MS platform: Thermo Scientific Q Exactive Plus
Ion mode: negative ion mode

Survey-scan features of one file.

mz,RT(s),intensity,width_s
550.1068,755,9.4e4,3
335.2230,755,8.7e4,13
459.2731,756,7.0e5,3
425.1182,756,4.4e5,3
783.5986,756,3.6e5,3
415.3177,756,2.6e5,3
513.2893,756,2.6e5,4
506.0844,756,2.1e5,5
429.2650,756,1.4e5,2
528.1051,756,1.3e5,4
385.0930,757,7.5e5,3
455.2475,757,2.7e5,4
467.3009,757,2.3e5,4
449.2911,757,1.9e5,8
463.3068,757,1.9e5,4
134.8651,757,1.8e5,17
474.2856,757,1.8e5,4
513.3255,757,1.6e5,3
315.2541,757,1.4e5,3
557.3150,757,1.1e5,4
421.2958,757,1.1e5,3
573.1811,757,9.1e4,4
305.1760,757,8.1e4,4
420.2506,757,5.8e5,3
535.2003,757,5.3e5,3
287.2229,757,3.8e5,3
343.2125,757,1.5e5,3
430.2274,757,1.3e5,3
374.2446,757,1.3e5,3
405.2648,757,1.2e5,5
413.1981,757,1.2e5,5
437.2412,757,1.2e5,3
525.2446,757,1.2e5,3
603.1868,757,9.8e4,3
549.3795,757,8.1e4,40
481.1081,758,6.6e5,4
491.3381,758,2.9e5,4
339.0875,758,1.7e5,3
343.1953,758,1.4e5,5
505.3177,758,9.7e4,5
467.2475,759,7.1e5,4
341.2447,759,8.3e4,3
431.1842,760,7.6e5,4
425.1492,760,7.1e5,4
497.2944,760,5.7e5,9
464.1600,760,4.2e5,4
195.1392,760,3.6e5,3
470.1952,760,2.6e5,4
361.1329,760,2.0e5,4
307.1166,760,1.3e5,3
442.1392,760,1.1e5,4
504.0087,760,1.0e5,4
379.1437,760,8.7e4,4
481.2632,761,6.0e5,4
487.3430,761,3.8e5,4
424.2471,761,1.2e5,3
595.3751,761,8.5e4,2
522.3262,761,8.3e4,4
425.1182,762,4.7e5,3
533.3487,762,2.5e5,4
464.1291,762,8.1e4,2
643.4276,762,7.9e4,6
571.1136,762,3.6e5,3
575.1084,763,1.2e5,3
395.1897,763,1.2e5,4
566.1240,763,9.3e4,4
461.1016,763,8.0e4,3
190.9286,764,1.0e6,36
365.1968,764,7.7e5,3
498.2134,764,7.3e5,3
449.1736,764,6.6e5,3
146.9387,764,5.6e5,40
84.9907,764,4.1e5,19
191.0076,764,4.0e5,7
430.2269,764,3.3e5,3
387.1790,764,2.8e5,3
476.1925,764,2.2e5,3
287.2229,764,2.1e5,3
321.2071,764,2.1e5,3
129.9757,764,2.1e5,19
485.1028,764,1.8e5,3
271.1916,764,1.8e5,3
550.1071,764,1.5e5,3
408.2061,764,1.3e5,3
551.3046,764,1.2e5,4
660.4176,764,1.2e5,3
413.1979,764,1.2e5,3
785.1950,764,9.4e4,4
283.1916,764,9.1e4,5
349.1657,764,8.2e4,4
554.1249,764,8.1e4,3
124.0016,764,9.7e5,7
381.2260,764,5.8e5,3
271.0614,764,5.1e5,3
376.2341,764,5.0e5,3
168.9868,764,3.6e5,9
420.2370,764,3.5e5,3
511.0961,764,2.6e5,5
84.0077,764,2.4e5,4
363.2179,764,2.4e5,4
349.2152,764,1.8e5,3
497.1029,764,1.5e5,3
80.0118,764,1.4e5,5
413.1633,764,1.3e5,3
102.9487,764,1.2e5,45
355.2126,764,1.1e5,4
479.3740,764,1.1e5,5
452.1740,764,1.1e5,5
570.0967,764,9.9e4,6
481.3543,765,2.8e5,4
528.1417,765,2.4e5,3
495.2790,765,2.1e5,8
499.3102,765,2.0e5,5
293.1758,765,1.8e5,5
506.1207,765,1.3e5,3
345.0320,765,1.1e5,2
285.2073,765,1.0e5,5
545.1207,766,6.5e5,3
489.1307,766,5.9e5,3
479.3380,766,5.8e5,4
224.0930,766,2.0e5,2
478.2634,766,1.2e5,4
433.2596,767,5.6e5,3
387.2541,767,1.8e5,3
155.8742,767,1.5e5,23
331.1918,767,1.5e5,8
829.2228,767,1.3e5,4
449.3281,767,1.1e5,6
455.2415,767,1.0e5,10
447.3116,768,6.8e5,4
341.1032,768,3.0e5,2
635.1262,768,2.1e5,2
763.1503,768,1.7e5,3
393.2497,768,1.1e5,3
493.3174,768,3.8e5,6
417.2648,768,2.1e5,2
407.3280,768,1.5e5,2
215.1653,768,1.4e5,2
535.3099,769,4.6e5,4
406.2632,769,3.3e5,3
541.2842,769,1.0e5,3
573.1813,769,8.5e4,4
467.3375,769,9.8e4,3
634.1089,770,8.2e4,4
528.1413,770,5.9e5,3
315.2540,770,4.0e5,2
506.1205,770,3.5e5,3
266.1035,770,2.1e5,3
525.1139,770,9.6e4,2
853.2090,770,9.5e4,3
571.1135,771,4.9e5,4
549.3445,771,2.9e5,2
430.2268,771,1.5e5,3
540.3001,771,1.3e5,4
557.1177,771,1.0e5,3
413.1980,771,8.4e4,4
575.1084,771,2.4e5,4
459.2025,771,1.9e5,3
549.1155,771,1.4e5,3
614.1190,771,9.2e4,4
419.2803,772,2.6e5,2
609.1327,772,2.5e5,2
425.2909,772,1.2e5,14
300.1242,772,1.2e5,3
311.2229,772,7.2e5,3
361.2385,772,2.2e5,3
356.2629,772,8.4e4,2
553.1430,773,6.3e5,2
438.2625,773,3.3e5,3
570.1330,773,1.6e5,2
875.2545,773,1.6e5,3
463.1115,774,4.4e5,4
513.2892,774,9.8e4,7
799.6535,774,8.5e4,3
449.3272,774,8.2e5,2
495.3328,774,7.8e5,4
496.2738,774,5.8e5,4
505.3536,774,1.7e5,4
517.3152,774,1.3e5,2
326.9033,774,1.3e5,21
507.1011,774,1.1e5,6
467.3376,774,8.8e4,3
534.3435,774,8.3e4,4
263.1654,775,1.3e5,3
505.1141,775,2.9e5,3
243.1966,775,1.4e5,3
563.1194,776,6.5e5,2
525.3256,776,1.5e5,7
401.1817,776,1.1e5,2
152.9782,776,1.0e5,20
365.9140,776,8.3e4,15
635.1256,776,3.3e5,4
185.9496,776,2.2e5,23
545.1209,776,1.1e5,5
325.2019,776,9.7e4,2
383.3279,777,8.1e5,3
592.1536,777,5.1e5,3
570.1329,777,2.9e5,3
555.2993,777,1.8e5,5
258.9159,777,1.7e5,21
